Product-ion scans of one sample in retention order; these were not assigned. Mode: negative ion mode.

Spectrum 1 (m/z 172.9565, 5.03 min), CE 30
[172.9564,19];[154.9458,100];[76.9684,2]

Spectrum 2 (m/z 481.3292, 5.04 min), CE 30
[322.6202,72];[201.2888,100];[201.2711,97];[200.4338,81];[187.9051,81];[177.4024,72];[77.7752,74];[72.8248,73]

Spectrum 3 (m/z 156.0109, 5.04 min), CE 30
[156.0110,100];[138.0097,1];[92.0490,44];[79.9795,4];[78.9716,2]

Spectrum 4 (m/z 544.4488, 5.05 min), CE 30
[528.5562,76];[365.5075,83];[201.2520,100];[113.9141,55];[104.3430,62]

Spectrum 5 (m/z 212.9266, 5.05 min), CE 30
[157.0145,13];[156.0110,9];[149.1152,100];[147.0995,51];[142.0035,23];[141.0000,14];[137.0454,9];[136.0418,14]
[93.0522,18];[92.0488,14]

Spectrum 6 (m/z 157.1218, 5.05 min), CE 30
[157.1219,100];[113.9246,84];[113.0955,4];[98.9375,19];[96.9746,5];[93.0523,12];[75.0071,11]

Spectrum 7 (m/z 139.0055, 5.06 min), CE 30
[139.0052,26];[100.8266,3];[96.9585,100]

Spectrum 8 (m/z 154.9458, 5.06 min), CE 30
[154.9458,100];[153.0708,1];[129.0451,1];[72.9917,3]

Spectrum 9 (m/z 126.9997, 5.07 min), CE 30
[96.4589,93];[79.1081,100];[70.5703,95]

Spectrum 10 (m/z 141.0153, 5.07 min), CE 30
[109.3032,100];[107.0614,97];[78.6646,87]

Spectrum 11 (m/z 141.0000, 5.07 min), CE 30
[115.8536,100];[109.5843,87];[76.5269,88];[70.9609,81]

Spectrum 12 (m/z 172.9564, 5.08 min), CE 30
[172.9563,20];[154.9458,100]

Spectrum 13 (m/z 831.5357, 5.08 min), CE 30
[749.5325,39];[269.2477,100];[152.9948,7]

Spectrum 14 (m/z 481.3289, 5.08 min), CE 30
[417.4683,62];[391.2323,83];[273.7971,54];[243.4429,55];[221.5984,57];[201.2804,100];[125.3913,60];[75.3219,49]

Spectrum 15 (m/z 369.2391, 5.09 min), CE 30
[203.7888,88];[203.1124,100];[149.8196,76];[94.0016,76];[78.1071,76]

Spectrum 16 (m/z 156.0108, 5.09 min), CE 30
[156.0109,100];[92.0490,45];[79.9796,3];[78.9717,1]

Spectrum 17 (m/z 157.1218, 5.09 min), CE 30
[157.1219,100];[113.9245,45];[113.0955,5];[113.0600,3];[98.9375,16];[96.9745,3];[93.0526,4];[92.0492,4]

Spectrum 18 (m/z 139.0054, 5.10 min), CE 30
[139.0057,25];[128.4057,3];[96.9585,100]

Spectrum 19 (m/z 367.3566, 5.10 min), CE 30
[367.3567,100];[367.2228,1]

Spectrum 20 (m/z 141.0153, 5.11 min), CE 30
[121.7419,100];[95.9940,100]

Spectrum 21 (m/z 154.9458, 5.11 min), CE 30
[154.9458,100];[147.1851,3];[146.0883,3];[106.3155,3];[102.2194,3]

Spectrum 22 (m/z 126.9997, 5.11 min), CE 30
[103.2783,90];[71.6891,73];[70.0025,100]

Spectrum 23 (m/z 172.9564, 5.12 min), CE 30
[172.9563,20];[154.9458,100]

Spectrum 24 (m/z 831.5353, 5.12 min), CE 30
[749.5308,53];[269.2477,100];[152.9946,7];[78.9574,2]

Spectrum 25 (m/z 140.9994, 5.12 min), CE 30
[81.5092,100]

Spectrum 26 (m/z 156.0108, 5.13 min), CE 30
[156.0109,100];[92.0490,49];[79.9795,5];[78.9717,2]

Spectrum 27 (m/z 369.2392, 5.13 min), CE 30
[311.4751,100];[110.0253,99];[102.1325,86]

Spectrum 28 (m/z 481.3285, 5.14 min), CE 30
[301.2960,74];[200.6386,100];[106.8599,74];[105.3923,80];[96.2945,72];[88.2915,78];[77.7753,73]

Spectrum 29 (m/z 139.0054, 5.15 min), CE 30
[139.0053,28];[96.9585,100];[90.4846,4];[88.4005,3];[79.1439,3]

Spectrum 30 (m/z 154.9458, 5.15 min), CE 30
[154.9458,100];[71.9641,1]

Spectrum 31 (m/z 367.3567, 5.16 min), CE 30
[367.3566,100];[91.8366,1]

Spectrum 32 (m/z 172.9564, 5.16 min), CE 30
[172.9563,20];[154.9457,100]

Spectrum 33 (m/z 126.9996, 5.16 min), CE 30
[120.9723,98];[91.0886,100];[73.9607,100]

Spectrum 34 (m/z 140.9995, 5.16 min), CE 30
[99.4952,100];[96.4082,85];[85.9852,91]

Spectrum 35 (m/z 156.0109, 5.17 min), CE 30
[156.0109,100];[92.0490,48];[79.9795,3];[78.9716,2]

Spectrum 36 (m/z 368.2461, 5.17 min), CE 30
[171.0147,71];[96.0594,65];[92.0884,100]

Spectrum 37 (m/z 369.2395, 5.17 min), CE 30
[365.7468,100];[327.8271,86];[121.9394,89];[80.0419,82]

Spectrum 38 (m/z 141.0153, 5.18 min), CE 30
[139.0664,100];[111.7597,100]

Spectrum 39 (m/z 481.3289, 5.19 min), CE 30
[391.2354,100];[183.8389,89];[179.8250,81];[159.0201,82]

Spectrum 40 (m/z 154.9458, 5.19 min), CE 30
[154.9458,100];[72.9915,4]

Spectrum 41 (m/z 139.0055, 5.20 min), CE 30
[139.0053,27];[96.9586,100];[76.5391,4];[70.9620,4]

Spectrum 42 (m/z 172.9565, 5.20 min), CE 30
[172.9564,19];[154.9458,100]

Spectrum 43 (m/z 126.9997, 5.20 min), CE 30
[118.6769,74];[104.2379,88];[101.8689,100]

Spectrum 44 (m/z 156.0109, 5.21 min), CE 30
[156.0109,100];[92.0490,42];[79.9794,4];[78.9719,3]

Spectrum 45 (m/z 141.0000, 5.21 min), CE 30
[123.5804,91];[102.8453,80];[98.9541,100];[83.6701,89]

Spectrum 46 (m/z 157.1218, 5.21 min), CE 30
[157.1220,100];[113.9247,75];[98.9377,20];[96.9749,4];[93.0524,5];[75.0070,6]

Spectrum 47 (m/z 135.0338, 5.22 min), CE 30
[100.3033,74];[98.8679,100];[97.2861,87];[93.7769,82]

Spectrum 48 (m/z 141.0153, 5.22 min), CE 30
[84.3591,100];[75.8556,87]

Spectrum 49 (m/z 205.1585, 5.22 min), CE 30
[205.1585,100];[203.1205,2];[153.2281,1];[141.8507,2];[94.5897,1]

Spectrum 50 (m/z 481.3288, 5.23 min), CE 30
[391.2316,94];[201.2456,100];[167.2059,68];[114.0471,66];[73.9295,61]

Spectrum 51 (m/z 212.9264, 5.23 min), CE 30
[157.0146,13];[156.0112,8];[149.1151,100];[147.0995,49];[142.0033,20];[141.0004,14];[137.0451,7];[136.0421,15]
[93.0524,20];[92.0491,15]

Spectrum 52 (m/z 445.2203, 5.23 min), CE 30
[331.2657,100];[313.2555,40];[299.0227,24];[295.2450,25];[203.1228,32];[157.0881,26];[132.0471,24]

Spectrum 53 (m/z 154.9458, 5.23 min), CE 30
[154.9458,100];[115.6047,1];[72.9914,4]

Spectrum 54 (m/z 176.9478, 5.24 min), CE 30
[176.9478,18];[158.9369,12];[156.9416,100];[94.9790,6]

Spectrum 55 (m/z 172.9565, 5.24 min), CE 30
[172.9564,20];[154.9458,100]

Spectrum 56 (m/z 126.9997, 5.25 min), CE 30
[103.8039,95];[81.8962,89];[70.5536,100]

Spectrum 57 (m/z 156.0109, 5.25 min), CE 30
[156.0109,100];[92.8840,1];[92.0489,42];[79.9799,1];[78.9717,3]

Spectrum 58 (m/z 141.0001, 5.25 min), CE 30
[87.2708,81];[78.9440,81];[78.5484,90];[72.5029,100]

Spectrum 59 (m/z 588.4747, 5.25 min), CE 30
[552.4971,71];[542.7847,31];[312.7238,33];[283.4740,37];[225.3730,35];[200.4519,41];[199.3870,100];[118.5744,39]
[79.5376,30]

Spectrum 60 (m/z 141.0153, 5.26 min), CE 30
[138.3956,83];[105.8273,100];[86.6603,71];[85.1109,71]

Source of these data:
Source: Homo sapiens
Instrument: Thermo Q Exactive Plus Orbitrap
Run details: time: time point 7; method: CSH, negative mode; material: jejunum lumen supernatant; factor: Time point 7
Dataset: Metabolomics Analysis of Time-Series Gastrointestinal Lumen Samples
